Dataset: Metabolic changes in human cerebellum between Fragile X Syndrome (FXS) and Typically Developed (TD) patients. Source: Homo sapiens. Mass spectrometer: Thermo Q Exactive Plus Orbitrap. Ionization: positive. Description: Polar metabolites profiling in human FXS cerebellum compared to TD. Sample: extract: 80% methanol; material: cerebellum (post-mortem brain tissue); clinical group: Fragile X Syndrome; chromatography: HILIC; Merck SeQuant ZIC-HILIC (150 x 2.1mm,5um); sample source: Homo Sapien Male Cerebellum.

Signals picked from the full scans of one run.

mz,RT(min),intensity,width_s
132.077,7.84,9.2e7,4
120.066,7.84,4.2e6,9
113.108,7.84,2.9e6,26
102.055,7.84,7.0e5,7
214.012,7.84,3.1e5,9
74.097,7.87,7.6e6,17
156.077,7.87,1.3e6,10
74.097,7.94,7.9e6,14
170.033,7.94,3.4e5,17
132.077,7.96,1.5e9,7
184.073,7.99,3.8e5,10
264.143,7.99,3.3e5,10
263.146,8.01,1.8e7,11
132.082,8.01,1.3e7,14
114.066,8.01,8.2e6,9
132.070,8.01,6.1e6,11
132.125,8.01,1.8e6,10
154.058,8.01,1.0e6,10
651.317,8.01,3.1e5,10
90.055,8.03,2.0e7,14
133.074,8.03,1.9e7,14
132.073,8.03,1.1e7,14
134.081,8.03,7.7e6,14
515.213,8.03,2.6e6,13
132.092,8.03,2.6e6,10
132.027,8.03,2.2e6,11
132.087,8.03,2.1e6,14
132.063,8.03,1.9e6,11
296.066,8.03,1.3e6,20
525.285,8.03,5.1e5,9
87.079,8.03,3.2e5,14
389.179,8.06,7.5e6,11
132.084,8.06,5.7e6,10
280.092,8.06,2.5e6,17
132.094,8.06,1.9e6,11
132.067,8.06,1.9e6,14
115.050,8.06,4.0e5,16
259.107,8.06,3.2e5,17
258.110,8.08,1.1e8,16
132.072,8.08,1.3e7,14
114.066,8.08,8.5e6,7
132.069,8.08,4.0e6,10
104.107,8.08,1.8e6,17
520.248,8.08,5.7e5,9
87.056,8.08,3.7e5,14
132.127,8.11,1.7e6,13
537.194,8.11,6.9e5,13
516.216,8.11,4.0e5,10
90.055,8.15,9.8e6,6
84.045,8.15,3.5e6,4
343.164,8.15,1.1e6,24
129.066,8.18,2.2e7,10
131.053,8.18,2.0e6,4
83.061,8.18,1.8e6,10
122.081,8.18,1.6e6,7
88.076,8.20,4.9e6,7
264.119,8.20,1.2e6,13
130.054,8.20,4.5e5,16
126.022,8.23,9.9e6,6
74.097,8.23,8.1e6,24
148.080,8.23,7.6e6,12
171.149,8.23,3.3e6,36
169.058,8.23,1.9e6,19
101.071,8.23,1.8e6,16
348.070,8.23,1.5e6,14
147.084,8.23,5.2e5,12
244.022,8.23,5.2e5,16
144.066,8.23,4.4e5,9
130.056,8.23,4.2e5,6
204.086,8.23,4.1e5,9
171.076,8.27,2.3e6,9
147.076,8.30,1.3e8,14
130.050,8.30,9.1e7,14
84.045,8.30,1.3e7,10
171.149,8.30,3.5e6,6
146.092,8.30,1.6e6,10
156.077,8.30,1.4e6,22
148.073,8.30,1.2e6,14
262.176,8.30,4.2e5,14
126.022,8.32,1.6e7,6
244.165,8.32,4.6e5,16
664.116,8.32,4.6e5,16
131.047,8.32,4.2e5,12
102.055,8.32,4.1e5,14
167.048,8.32,3.3e5,13
251.036,8.32,3.2e5,12
522.120,8.32,3.0e5,10
136.022,8.35,3.0e5,301
272.171,8.37,6.8e5,14
190.119,8.37,4.7e5,10
95.061,8.37,3.7e5,26
88.076,8.39,4.9e6,29
133.061,8.42,9.7e5,16
130.159,8.42,9.1e5,6
261.144,8.42,6.1e5,12
90.092,8.44,4.6e5,13
113.108,8.47,2.7e6,17
234.077,8.47,5.0e5,36
104.071,8.49,1.0e7,4
87.045,8.49,3.9e6,6
86.061,8.49,2.2e6,4
130.159,8.49,1.0e6,16
163.071,8.49,3.6e5,15
156.991,8.52,1.6e6,61
264.119,8.54,2.5e6,13
190.071,8.54,1.5e6,13
235.129,8.54,3.7e5,12
87.045,8.59,7.9e6,7
86.061,8.59,7.0e6,12
104.071,8.61,3.3e7,12
148.060,8.61,3.9e6,4
256.093,8.64,1.0e6,15
315.158,8.64,3.2e5,13
87.045,8.66,6.5e6,9
330.073,8.66,1.5e6,12
308.091,8.68,8.2e6,13
106.050,8.68,8.8e5,17
346.047,8.68,7.4e5,12
84.045,8.71,7.2e6,9
113.108,8.71,2.5e6,12
250.051,8.71,1.1e6,30
384.115,8.73,6.3e5,12
244.165,8.73,3.6e5,26
74.097,8.76,7.7e6,32
88.076,8.76,5.0e6,24
238.045,8.76,2.1e6,14
118.061,8.76,1.9e6,13
254.019,8.76,9.6e5,14
431.119,8.76,8.7e5,11
351.033,8.76,4.2e5,16
427.151,8.76,3.9e5,11
83.061,8.76,3.3e5,68
148.060,8.78,6.8e7,9
216.063,8.78,1.3e7,13
122.081,8.78,3.6e6,36
198.053,8.78,1.4e6,14
176.055,8.78,6.9e5,6
72.081,8.78,4.0e5,108
453.101,8.78,3.1e5,11
130.050,8.80,1.9e7,14
102.055,8.80,3.0e6,14
171.076,8.80,5.1e5,14
149.057,8.80,3.2e5,14
84.045,8.83,8.2e6,11
246.156,8.83,7.9e6,14
262.050,8.83,9.5e5,14
399.129,8.83,6.8e5,10
245.007,8.83,5.2e5,14
399.144,8.83,4.9e5,17
148.056,8.83,4.6e5,10
184.073,8.85,6.2e7,14
395.161,8.85,3.9e5,13
149.064,8.88,4.0e6,9
367.139,8.88,1.3e6,9
176.103,8.88,1.2e6,13
222.029,8.88,5.8e5,11
104.107,8.88,4.8e5,24
156.077,8.90,4.8e6,7
218.150,8.90,3.9e6,19
176.055,8.90,1.6e6,10
206.055,8.90,8.3e5,14
159.076,8.90,7.1e5,13
158.045,8.90,5.9e5,11
198.037,8.90,5.0e5,13
113.108,8.92,2.3e6,13
276.166,8.92,1.4e6,14
110.072,8.92,9.1e5,7
184.067,8.92,3.6e5,13
162.076,8.97,6.2e5,13
88.040,8.97,4.6e5,16
95.061,8.97,3.6e5,73
241.129,9.00,8.9e6,13
156.077,9.00,7.7e6,6
134.045,9.00,2.5e6,14
110.072,9.00,1.2e6,9
187.001,9.00,4.9e5,14
230.991,9.02,9.5e5,14
223.119,9.02,4.8e5,12
228.028,9.02,4.0e5,14
272.017,9.02,3.2e5,13
560.079,9.02,3.0e5,12
248.160,9.07,7.7e5,15
219.098,9.07,7.3e5,13
201.087,9.07,3.0e5,13
88.076,9.12,5.0e6,20
113.108,9.12,2.3e6,10
74.097,9.22,7.2e6,15
489.115,9.22,7.6e5,12
232.129,9.24,1.8e6,10
111.092,9.24,3.8e5,18
175.083,9.26,4.1e5,10
245.113,9.29,1.1e6,13
303.177,9.29,5.7e5,13
113.108,9.36,2.1e6,22
156.991,9.41,1.7e6,38
142.026,9.43,6.1e5,4
276.119,9.43,4.6e5,22
74.097,9.46,7.1e6,12
262.151,9.48,2.3e6,12
241.031,9.48,3.1e5,13
